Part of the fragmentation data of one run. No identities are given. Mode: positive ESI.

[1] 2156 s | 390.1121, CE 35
peak,m/z (Th),Relative intensity
1,164.055,8
2,222.101,8
3,245.068,7
4,249.103,9
5,250.717,11
6,255.102,7
7,283.288,9
8,300.009,7
9,308.006,100
10,313.082,7
11,321.925,31
12,326.141,12
13,330.916,10
14,331.727,18
15,334.007,22
16,342.958,15
17,344.103,13
18,346.108,10
19,347.046,7
20,358.911,14
21,362.108,14
22,368.202,8
23,371.348,32
24,372.307,67
25,375.360,25
26,380.065,13
27,380.694,9
28,386.311,16

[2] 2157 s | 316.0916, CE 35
peak,m/z (Th),Relative intensity
1,121.118,13
2,147.171,14
3,223.181,24
4,226.194,16
5,231.048,14
6,244.788,20
7,246.168,13
8,250.256,15
9,256.054,16
10,257.941,34
11,258.958,10
12,260.161,17
13,261.084,100
14,262.053,12
15,264.981,7
16,273.784,8
17,275.144,17
18,279.186,15
19,283.333,8
20,284.161,17
21,286.086,8
22,287.355,75
23,288.222,16
24,300.192,15
25,301.292,32
26,306.095,31
27,307.845,10
28,313.680,17

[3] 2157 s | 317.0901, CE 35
peak,m/z (Th),Relative intensity
1,115.085,4
2,121.095,5
3,131.077,21
4,134.138,6
5,174.190,6
6,178.117,5
7,187.946,6
8,215.945,5
9,219.137,6
10,220.946,14
11,223.272,6
12,226.882,10
13,247.054,8
14,261.063,25
15,262.246,5
16,267.193,9
17,271.221,9
18,273.233,14
19,274.202,13
20,276.076,5
21,278.900,5
22,280.352,31
23,288.694,7
24,289.307,8
25,289.920,5
26,298.305,100
27,299.249,14
28,308.891,8

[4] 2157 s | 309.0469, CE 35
peak,m/z (Th),Relative intensity
1,175.046,5
2,175.959,6
3,202.001,9
4,202.975,17
5,209.135,5
6,210.083,9
7,238.841,3
8,244.174,11
9,245.099,72
10,246.188,12
11,265.975,13
12,267.109,38
13,268.072,4
14,280.150,10
15,281.001,100
16,282.098,3
17,290.052,2
18,291.001,6
19,309.048,2

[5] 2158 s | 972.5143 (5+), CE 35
peak,m/z (Th),Relative intensity
1,595.391,24
2,601.579,24
3,636.944,20
4,638.958,26
5,639.595,16
6,645.948,20
7,707.245,25
8,752.804,16
9,901.602,37
10,949.272,20
11,1071.786,16
12,1108.328,47
13,1109.056,18
14,1112.851,38
15,1132.212,49
16,1133.086,18
17,1167.652,56
18,1169.040,18
19,1184.293,16
20,1196.619,18
21,1267.785,27
22,1296.477,100
23,1297.370,25
24,1369.450,35
25,1370.321,46
26,1371.132,18
27,1462.455,25
28,1463.428,57

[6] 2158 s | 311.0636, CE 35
peak,m/z (Th),Relative intensity
1,129.173,4
2,169.146,3
3,176.108,3
4,177.076,3
5,178.037,3
6,203.092,5
7,203.959,6
8,205.077,9
9,209.139,3
10,210.113,7
11,218.808,4
12,226.060,4
13,227.079,4
14,240.115,4
15,241.201,4
16,243.973,5
17,245.133,32
18,247.081,42
19,248.191,12
20,266.970,4
21,268.077,8
22,269.005,32
23,270.021,4
24,281.929,10
25,283.122,100
26,284.174,6
27,293.341,7
28,295.081,17

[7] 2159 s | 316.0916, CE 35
peak,m/z (Th),Relative intensity
1,150.976,11
2,187.082,19
3,226.120,13
4,232.213,13
5,241.240,22
6,246.280,10
7,250.269,14
8,251.253,24
9,253.222,10
10,260.081,60
11,261.054,100
12,264.983,18
13,269.087,10
14,270.175,32
15,272.902,68
16,274.325,15
17,275.051,56
18,278.833,24
19,280.128,21
20,283.195,25
21,283.969,12
22,286.178,18
23,289.248,22
24,295.692,19
25,298.153,90
26,300.142,12
27,304.171,26
28,308.000,26

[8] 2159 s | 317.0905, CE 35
peak,m/z (Th),Relative intensity
1,131.071,14
2,133.170,12
3,163.001,4
4,186.232,5
5,187.072,6
6,212.195,9
7,216.262,5
8,234.171,8
9,235.778,4
10,251.219,13
11,253.301,7
12,257.285,8
13,258.061,5
14,261.117,22
15,262.127,15
16,271.256,13
17,273.186,11
18,274.031,9
19,276.100,8
20,281.324,8
21,285.032,8
22,289.166,19
23,290.009,6
24,290.966,5
25,296.091,9
26,298.345,100
27,299.230,12
28,303.004,4

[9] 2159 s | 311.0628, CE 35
peak,m/z (Th),Relative intensity
1,175.994,5
2,177.008,3
3,178.128,6
4,181.113,4
5,203.217,4
6,203.964,8
7,205.041,19
8,209.029,3
9,210.070,7
10,211.146,4
11,212.037,3
12,218.994,5
13,244.135,3
14,245.109,31
15,246.141,18
16,247.124,59
17,248.199,8
18,249.060,3
19,267.975,6
20,268.901,53
21,275.282,5
22,282.020,13
23,283.095,100
24,284.084,4
25,292.264,4
26,293.270,14
27,295.123,20
28,303.094,3

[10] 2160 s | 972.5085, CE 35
peak,m/z (Th),Relative intensity
1,595.526,100
2,601.585,56
3,607.394,18
4,637.010,21
5,639.187,58
6,644.844,19
7,646.078,45
8,654.939,33
9,707.065,35
10,707.847,35
11,744.534,19
12,753.021,29
13,800.746,24
14,809.665,45
15,835.946,32
16,869.469,24
17,873.825,18
18,876.754,78
19,883.212,19
20,887.390,19
21,892.301,20
22,901.650,94
23,910.557,46
24,939.179,27
25,940.041,19
26,948.756,45
27,949.439,47
28,955.631,24

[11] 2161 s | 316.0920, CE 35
peak,m/z (Th),Relative intensity
1,128.929,8
2,162.151,14
3,177.147,21
4,185.167,15
5,186.021,7
6,196.879,11
7,217.784,14
8,244.189,10
9,244.968,9
10,246.801,44
11,251.177,22
12,258.175,9
13,260.905,100
14,272.030,10
15,273.285,47
16,274.733,13
17,278.139,13
18,279.143,17
19,284.177,12
20,287.233,18
21,288.072,34
22,291.139,14
23,292.717,18
24,295.031,14
25,295.944,9
26,297.291,71
27,298.154,55
28,309.018,15

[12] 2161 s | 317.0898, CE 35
peak,m/z (Th),Relative intensity
1,131.135,35
2,133.171,13
3,151.181,7
4,183.083,7
5,187.127,6
6,203.027,5
7,215.009,10
8,233.248,5
9,235.062,7
10,243.052,16
11,245.170,12
12,250.160,10
13,253.195,21
14,261.055,55
15,262.162,18
16,271.268,22
17,272.953,14
18,274.270,12
19,275.213,7
20,276.055,12
21,277.099,7
22,278.951,12
23,280.304,65
24,287.268,6
25,298.253,100
26,299.282,22
27,314.044,5
28,314.996,7

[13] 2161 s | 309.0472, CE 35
peak,m/z (Th),Relative intensity
1,175.075,5
2,176.097,4
3,181.150,3
4,202.000,9
5,202.940,24
6,210.156,7
7,217.029,2
8,224.036,3
9,244.019,10
10,245.029,74
11,246.040,10
12,265.046,2
13,266.043,9
14,267.012,43
15,268.051,5
16,280.126,10
17,281.033,100
18,282.041,3
19,291.092,8

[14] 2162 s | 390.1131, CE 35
peak,m/z (Th),Relative intensity
1,211.105,9
2,243.161,8
3,263.798,9
4,266.108,11
5,282.187,9
6,297.840,14
7,300.119,10
8,302.805,14
9,308.025,100
10,316.004,23
11,317.654,17
12,319.792,7
13,321.782,42
14,327.162,7
15,328.042,16
16,331.863,8
17,333.923,16
18,344.207,33
19,345.294,9
20,347.371,9
21,349.157,9
22,353.246,7
23,353.946,27
24,366.425,22
25,372.162,53
26,373.218,16
27,374.724,27
28,375.899,10

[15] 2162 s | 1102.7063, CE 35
peak,m/z (Th),Relative intensity
1,339.135,7
2,372.342,3
3,391.299,5
4,485.242,21
5,486.259,20
6,487.348,3
7,504.242,4
8,505.244,3
9,536.304,5
10,607.333,7
11,608.381,5
12,632.391,3
13,647.339,31
14,648.410,20
15,665.224,100
16,666.223,62
17,745.466,5
18,746.276,3
19,874.600,3
20,891.407,5
21,892.517,11
22,970.388,7
23,971.366,5
24,1043.574,6
25,1044.448,20
26,1074.520,3
27,1083.863,13
28,1084.707,29

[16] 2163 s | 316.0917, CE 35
peak,m/z (Th),Relative intensity
1,133.109,15
2,144.899,23
3,157.089,10
4,174.194,9
5,218.820,9
6,227.246,11
7,238.773,29
8,242.253,14
9,247.930,56
10,254.181,12
11,255.178,12
12,257.956,17
13,260.882,95
14,264.000,8
15,271.185,15
16,273.211,55
17,273.974,41
18,274.906,38
19,279.138,19
20,280.155,12
21,285.304,19
22,286.332,17
23,289.159,11
24,296.270,29
25,297.216,41
26,298.114,100
27,299.968,11
28,308.376,17

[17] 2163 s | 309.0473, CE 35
peak,m/z (Th),Relative intensity
1,175.061,4
2,176.004,4
3,202.022,9
4,202.962,17
5,209.088,7
6,210.091,8
7,223.024,2
8,234.853,2
9,244.070,11
10,245.077,88
11,246.175,14
12,265.015,3
13,266.061,12
14,267.011,37
15,267.956,3
16,280.036,8
17,280.988,100
18,281.898,3
19,282.852,3
20,290.237,2
21,291.196,7

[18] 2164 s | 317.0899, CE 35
peak,m/z (Th),Relative intensity
1,122.982,8
2,131.148,23
3,148.981,9
4,186.850,8
5,219.269,8
6,225.218,8
7,226.902,47
8,233.926,8
9,236.890,9
10,241.220,7
11,242.296,9
12,246.187,15
13,253.203,21
14,255.162,9
15,259.941,8
16,261.098,52
17,262.096,12
18,271.263,24
19,273.045,27
20,274.286,18
21,275.331,12
22,276.330,7
23,280.331,58
24,288.994,15
25,298.317,100
26,299.143,19
27,299.977,15
28,309.350,21

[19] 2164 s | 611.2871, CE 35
peak,m/z (Th),Relative intensity
1,174.197,2
2,195.075,15
3,196.137,7
4,236.084,7
5,237.186,5
6,365.222,6
7,366.270,11
8,367.248,2
9,368.208,7
10,369.192,11
11,381.234,2
12,397.274,41
13,398.297,95
14,399.260,20
15,435.145,3
16,436.203,9
17,437.170,11
18,448.232,50
19,449.242,100
20,450.255,21
21,561.270,2
22,578.198,30
23,579.253,8
24,592.470,4
25,593.387,3

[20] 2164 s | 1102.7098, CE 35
peak,m/z (Th),Relative intensity
1,339.282,7
2,372.160,6
3,391.273,4
4,485.306,21
5,486.242,24
6,487.109,5
7,504.273,4
8,514.230,4
9,607.312,14
10,608.331,7
11,647.271,30
12,648.372,36
13,665.276,100
14,666.262,91
15,745.206,4
16,746.421,5
17,834.410,6
18,891.410,6
19,892.313,13
20,893.416,10
21,971.479,8
22,988.483,4
23,989.617,6
24,1043.687,9
25,1044.529,25
26,1073.488,4
27,1083.472,8
28,1084.636,37

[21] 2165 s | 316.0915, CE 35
peak,m/z (Th),Relative intensity
1,135.954,16
2,169.002,27
3,172.034,22
4,175.165,9
5,186.111,28
6,190.077,11
7,203.125,28
8,204.142,12
9,218.049,11
10,227.033,11
11,229.278,20
12,242.128,21
13,250.189,22
14,254.296,9
15,261.024,100
16,262.773,26
17,269.204,34
18,272.079,26
19,273.149,92
20,279.122,24
21,281.130,10
22,283.263,8
23,288.862,42
24,292.761,23
25,297.284,27
26,299.814,19
27,303.724,24
28,313.969,14

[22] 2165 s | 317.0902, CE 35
peak,m/z (Th),Relative intensity
1,130.905,6
2,138.978,4
3,158.197,6
4,160.057,4
5,160.885,5
6,178.172,3
7,187.078,3
8,204.764,9
9,226.739,13
10,227.940,5
11,246.297,3
12,251.206,6
13,258.951,4
14,261.057,24
15,262.087,19
16,263.306,3
17,272.992,16
18,273.986,25
19,278.195,4
20,280.280,29
21,281.221,16
22,282.910,5
23,287.879,6
24,296.971,5
25,298.277,100
26,299.302,22
27,308.879,9
28,314.018,4

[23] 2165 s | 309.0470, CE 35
peak,m/z (Th),Relative intensity
1,175.041,5
2,175.986,6
3,181.073,4
4,202.009,11
5,202.991,20
6,208.987,6
7,210.103,8
8,239.079,3
9,244.189,11
10,245.098,69
11,246.178,12
12,265.242,2
13,266.028,7
14,267.007,36
15,268.088,3
16,279.988,8
17,280.983,100
18,282.025,3
19,291.273,5
20,300.193,2

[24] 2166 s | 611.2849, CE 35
peak,m/z (Th),Relative intensity
1,174.171,4
2,195.043,16
3,196.156,8
4,236.158,5
5,237.210,3
6,337.246,3
7,365.294,6
8,366.279,13
9,367.260,4
10,368.253,7
11,369.231,10
12,370.226,3
13,397.255,47
14,398.274,100
15,399.298,23
16,414.370,2
17,435.227,4
18,436.316,8
19,437.210,11
20,438.226,2
21,448.236,49
22,449.284,97
23,450.327,19
24,578.207,40
25,579.361,11
26,592.544,5
27,593.381,5

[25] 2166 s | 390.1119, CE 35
peak,m/z (Th),Relative intensity
1,165.187,10
2,248.179,8
3,261.011,8
4,265.003,7
5,266.156,8
6,272.136,8
7,295.222,8
8,299.940,23
9,307.089,8
10,308.056,100
11,309.870,8
12,316.004,11
13,322.109,31
14,323.042,21
15,332.750,12
16,343.125,14
17,344.138,23
18,345.278,8
19,348.733,17
20,354.132,8
21,361.146,8
22,362.002,12
23,371.272,32
24,372.257,63
25,374.839,25
26,380.370,12
27,381.232,8
28,382.048,8

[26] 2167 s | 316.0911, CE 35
peak,m/z (Th),Relative intensity
1,106.112,7
2,134.078,10
3,135.873,8
4,161.168,9
5,186.115,9
6,206.093,37
7,242.000,9
8,244.193,7
9,250.146,24
10,260.964,100
11,269.929,14
12,271.054,7
13,271.944,10
14,272.880,38
15,279.058,46
16,280.246,19
17,283.071,13
18,284.267,9
19,287.958,17
20,288.709,7
21,293.783,10
22,295.294,16
23,297.181,74
24,298.222,81
25,299.176,8
26,300.333,16
27,301.675,8
28,304.340,17

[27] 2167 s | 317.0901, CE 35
peak,m/z (Th),Relative intensity
1,97.098,5
2,128.999,6
3,131.061,17
4,151.041,5
5,171.155,6
6,176.012,5
7,195.090,5
8,203.098,6
9,204.228,6
10,208.063,6
11,226.814,5
12,242.282,7
13,245.051,8
14,259.026,7
15,261.002,42
16,261.965,19
17,271.120,38
18,273.057,10
19,274.210,8
20,275.039,11
21,276.020,7
22,280.277,19
23,285.081,5
24,288.855,7
25,289.806,5
26,296.875,4
27,298.345,100
28,299.164,16

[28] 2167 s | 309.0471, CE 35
peak,m/z (Th),Relative intensity
1,174.971,5
2,176.064,7
3,181.211,2
4,202.001,11
5,203.035,20
6,209.149,5
7,210.175,9
8,224.041,2
9,238.167,3
10,244.029,9
11,245.045,92
12,246.111,18
13,265.119,6
14,265.989,12
15,266.973,37
16,267.996,6
17,280.160,14
18,281.022,100
19,282.046,4
20,290.303,3
21,291.232,7

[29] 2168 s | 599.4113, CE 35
peak,m/z (Th),Relative intensity
1,181.193,4
2,183.202,4
3,189.079,3
4,203.217,13
5,221.175,100
6,247.263,11
7,281.310,4
8,287.269,6
9,299.281,13
10,301.218,3
11,309.141,4
12,311.255,4
13,325.182,4
14,365.405,5
15,373.300,4
16,387.283,3
17,391.261,39
18,401.257,4
19,413.245,4
20,419.293,10
21,427.351,24
22,441.469,5
23,453.364,6
24,507.390,33
25,525.241,5
26,543.358,5
27,563.326,8
28,581.309,35

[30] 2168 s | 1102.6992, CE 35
peak,m/z (Th),Relative intensity
1,339.253,5
2,357.167,3
3,372.263,3
4,373.455,3
5,391.210,4
6,485.320,18
7,486.267,21
8,487.246,4
9,505.310,4
10,607.321,9
11,608.352,5
12,647.273,27
13,648.306,18
14,665.288,94
15,666.316,100
16,746.409,4
17,834.248,5
18,891.805,4
19,892.656,5
20,893.335,10
21,971.257,7
22,988.499,4
23,989.512,4
24,1043.336,4
25,1044.559,23
26,1074.590,4
27,1083.414,8
28,1084.603,44

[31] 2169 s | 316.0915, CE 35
peak,m/z (Th),Relative intensity
1,130.064,13
2,132.991,9
3,136.016,10
4,178.896,8
5,200.091,15
6,206.236,11
7,221.217,16
8,221.848,18
9,224.833,16
10,226.914,8
11,243.163,9
12,245.299,14
13,246.148,17
14,251.953,9
15,260.280,20
16,260.998,92
17,262.149,20
18,267.874,31
19,273.036,62
20,274.882,31
21,280.293,75
22,287.320,44
23,289.162,13
24,294.270,20
25,297.124,61
26,298.180,100
27,299.372,9
28,301.169,12

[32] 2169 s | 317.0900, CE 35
peak,m/z (Th),Relative intensity
1,114.911,9
2,123.142,10
3,131.048,14
4,147.179,7
5,203.245,8
6,211.182,5
7,226.912,18
8,248.034,17
9,250.315,7
10,251.275,6
11,252.163,7
12,253.182,9
13,256.972,8
14,260.055,8
15,261.049,24
16,262.222,13
17,271.122,12
18,273.049,19
19,274.183,20
20,275.943,13
21,278.963,16
22,280.272,66
23,288.275,13
24,295.352,16
25,298.251,100
26,299.285,19
27,308.813,9
28,315.220,6

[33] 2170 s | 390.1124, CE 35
peak,m/z (Th),Relative intensity
1,151.167,6
2,165.040,15
3,266.089,12
4,282.256,9
5,288.202,11
6,290.359,8
7,297.135,11
8,298.192,31
9,299.023,6
10,307.961,100
11,312.675,10
12,315.320,11
13,316.048,11
14,322.036,21
15,328.891,8
16,331.160,8
17,334.942,8
18,343.877,26
19,345.320,10
20,349.145,16
21,351.888,7
22,353.791,10
23,358.080,24
24,362.035,22
25,371.283,65
26,372.292,41
27,374.288,9
28,375.961,18

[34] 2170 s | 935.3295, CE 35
peak,m/z (Th),Relative intensity
1,385.370,27
2,424.207,37
3,470.429,7
4,477.122,14
5,538.104,17
6,541.919,17
7,621.573,15
8,670.936,45
9,681.275,17
10,683.133,44
11,698.619,12
12,710.838,50
13,721.022,100
14,733.644,35
15,771.386,13
16,775.363,23
17,793.455,15
18,794.258,21
19,810.573,83
20,822.217,77
21,860.143,52
22,889.188,9
23,912.019,11
24,917.108,34
25,926.986,65

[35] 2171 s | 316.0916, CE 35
peak,m/z (Th),Relative intensity
1,106.019,24
2,150.899,12
3,161.875,20
4,203.155,11
5,206.138,19
6,212.189,20
7,215.180,17
8,217.043,10
9,218.215,21
10,219.183,18
11,245.112,23
12,251.260,15
13,254.922,25
14,261.073,94
15,269.741,36
16,272.201,40
17,273.135,19
18,274.163,20
19,274.902,22
20,279.249,19
21,288.098,100
22,294.897,48
23,295.992,18
24,297.355,64
25,298.331,98
26,299.907,17
27,301.328,30
28,305.161,29

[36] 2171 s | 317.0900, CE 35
peak,m/z (Th),Relative intensity
1,131.066,7
2,137.116,4
3,163.075,4
4,174.968,4
5,176.082,3
6,185.115,3
7,186.816,4
8,203.095,3
9,209.076,4
10,222.231,4
11,229.088,4
12,234.136,3
13,250.866,8
14,255.204,14
15,257.139,4
16,260.998,16
17,262.012,6
18,269.034,3
19,271.235,12
20,273.869,24
21,276.190,6
22,277.131,8
23,280.293,46
24,287.079,8
25,288.297,3
26,298.232,100
27,299.139,8
28,301.181,4

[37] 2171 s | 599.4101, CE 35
peak,m/z (Th),Relative intensity
1,181.168,4
2,183.206,6
3,185.193,4
4,195.241,4
5,207.176,6
6,209.197,8
7,211.192,7
8,221.179,100
9,235.237,4
10,247.128,13
11,249.210,4
12,281.241,5
13,287.267,4
14,299.198,12
15,313.277,4
16,327.205,3
17,373.390,5
18,391.300,35
19,401.273,6
20,419.358,13
21,427.371,24
22,441.378,4
23,507.350,33
24,519.445,3
25,525.189,4
26,543.387,4
27,563.359,10
28,581.424,43

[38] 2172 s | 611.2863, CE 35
peak,m/z (Th),Relative intensity
1,174.176,3
2,195.117,14
3,196.148,6
4,236.161,5
5,237.201,2
6,337.188,2
7,365.290,7
8,366.215,13
9,367.228,3
10,368.195,7
11,369.268,9
12,381.326,2
13,397.245,52
14,398.229,91
15,399.321,16
16,435.374,3
17,436.182,7
18,437.177,12
19,438.211,3
20,448.188,37
21,449.198,100
22,450.293,17
23,561.269,3
24,578.273,32
25,579.240,9
26,592.222,3
27,593.265,4

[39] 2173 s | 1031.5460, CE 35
peak,m/z (Th),Relative intensity
1,707.338,39
2,717.535,23
3,765.114,34
4,835.479,54
5,851.387,34
6,858.263,74
7,868.950,42
8,985.033,100
9,1000.766,51
10,1013.112,53
11,1014.434,37

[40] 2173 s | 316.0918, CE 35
peak,m/z (Th),Relative intensity
1,93.072,8
2,153.994,5
3,173.039,12
4,174.105,14
5,185.800,8
6,187.022,12
7,198.119,11
8,232.243,17
9,241.756,5
10,243.143,6
11,252.095,10
12,252.970,7
13,258.287,19
14,261.054,100
15,272.013,5
16,273.126,55
17,278.138,12
18,278.990,25
19,280.068,9
20,287.312,22
21,288.190,26
22,289.126,4
23,297.107,20
24,298.073,67
25,299.039,45
26,300.327,5
27,301.141,7
28,304.234,7

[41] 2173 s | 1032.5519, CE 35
peak,m/z (Th),Relative intensity
1,499.115,15
2,608.806,78
3,619.023,76
4,692.563,12
5,719.668,19
6,791.864,30
7,850.821,12
8,916.473,12
9,931.110,39
10,932.619,23
11,945.750,52
12,957.031,30
13,984.342,100
14,1015.083,23
15,1016.952,10
16,1026.524,10

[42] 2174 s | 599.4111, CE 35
peak,m/z (Th),Relative intensity
1,181.157,4
2,183.018,6
3,203.140,13
4,207.249,6
5,209.215,4
6,211.236,5
7,221.128,100
8,247.166,11
9,281.246,5
10,287.173,5
11,299.282,14
12,301.353,5
13,325.302,5
14,327.252,5
15,365.254,9
16,373.337,6
17,387.369,6
18,391.343,39
19,401.439,5
20,419.437,11
21,425.395,4
22,427.384,26
23,441.252,6
24,507.381,36
25,525.381,6
26,543.305,6
27,563.454,6
28,581.317,31

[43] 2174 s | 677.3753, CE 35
peak,m/z (Th),Relative intensity
1,213.126,3
2,322.961,4
3,334.886,3
4,353.161,4
5,450.742,3
6,519.222,3
7,525.889,6
8,528.087,3
9,529.256,3
10,530.062,3
11,535.410,14
12,543.354,6
13,547.074,3
14,558.732,100
15,559.405,28
16,592.202,3
17,597.942,5
18,605.671,4
19,611.381,6
20,620.826,3
21,621.981,4
22,638.775,5
23,646.265,4
24,650.282,3
25,659.260,22
26,662.808,11
27,665.510,6
28,667.342,10

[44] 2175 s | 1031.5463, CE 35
peak,m/z (Th),Relative intensity
1,470.278,36
2,680.871,26
3,691.390,5
4,694.398,27
5,812.068,16
6,942.766,5
7,943.771,100
8,954.099,14
9,988.806,34
10,992.723,25
11,1012.716,12

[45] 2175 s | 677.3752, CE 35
peak,m/z (Th),Relative intensity
1,353.432,5
2,470.229,4
3,497.332,5
4,516.236,3
5,535.345,9
6,558.710,100
7,559.441,8
8,603.580,3
9,619.242,2
10,631.026,7
11,647.300,2
12,649.707,3
13,658.466,5
14,659.231,17
15,660.169,5
16,662.881,4
17,667.504,5
18,669.745,4

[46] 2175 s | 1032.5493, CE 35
peak,m/z (Th),Relative intensity
1,432.315,44
2,545.053,41
3,700.488,19
4,785.346,35
5,868.175,50
6,999.729,100
7,1009.013,54
8,1014.544,24
9,1018.441,20

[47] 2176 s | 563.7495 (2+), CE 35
peak,m/z (Th),Relative intensity
1,205.316,20
2,339.171,24
3,341.155,34
4,400.732,18
5,441.288,30
6,441.957,26
7,462.625,36
8,467.297,20
9,471.279,38
10,472.286,26
11,475.138,38
12,476.011,60
13,495.150,15
14,498.740,24
15,503.312,24
16,509.845,17
17,531.440,34
18,532.382,28
19,533.746,87
20,534.348,100
21,535.008,38
22,536.583,38
23,542.522,48
24,543.126,42
25,545.392,57
26,546.317,18
27,547.232,26
28,552.406,52

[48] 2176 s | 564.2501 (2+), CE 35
peak,m/z (Th),Relative intensity
1,332.229,16
2,400.857,16
3,462.478,43
4,467.590,60
5,470.897,37
6,471.726,91
7,488.479,20
8,503.673,18
9,509.337,22
10,517.823,16
11,532.068,21
12,533.996,25
13,534.605,92
14,535.365,23
15,536.535,28
16,537.298,36
17,540.415,18
18,542.304,65
19,543.052,100
20,546.221,25
21,547.363,22
22,548.615,21
23,552.198,17
24,554.533,17
25,583.269,15
26,654.182,14
27,697.729,16
28,858.755,18

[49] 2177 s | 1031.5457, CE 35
peak,m/z (Th),Relative intensity
1,716.422,12
2,717.985,32
3,869.153,85
4,872.578,21
5,913.321,18
6,941.982,11
7,952.586,99
8,1003.682,100

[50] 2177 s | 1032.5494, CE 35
peak,m/z (Th),Relative intensity
1,501.061,36
2,544.970,27
3,609.770,33
4,731.391,32
5,793.331,67
6,835.211,18
7,848.818,74
8,960.075,100
9,1004.393,39

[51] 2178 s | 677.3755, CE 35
peak,m/z (Th),Relative intensity
1,353.189,6
2,433.123,3
3,471.691,7
4,497.335,6
5,511.398,4
6,527.277,3
7,535.182,7
8,535.999,4
9,543.121,4
10,558.722,100
11,571.353,3
12,585.304,2
13,605.361,4
14,611.605,4
15,612.289,7
16,615.400,2
17,655.682,3
18,658.157,5
19,659.270,15
20,661.772,6

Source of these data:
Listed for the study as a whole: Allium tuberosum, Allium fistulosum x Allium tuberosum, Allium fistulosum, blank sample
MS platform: LTQ-FT (Thermo Fisher Scientific)
This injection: tissue: leaf; cultivar: Nissatonegi; organism: Allium fistulosum
Data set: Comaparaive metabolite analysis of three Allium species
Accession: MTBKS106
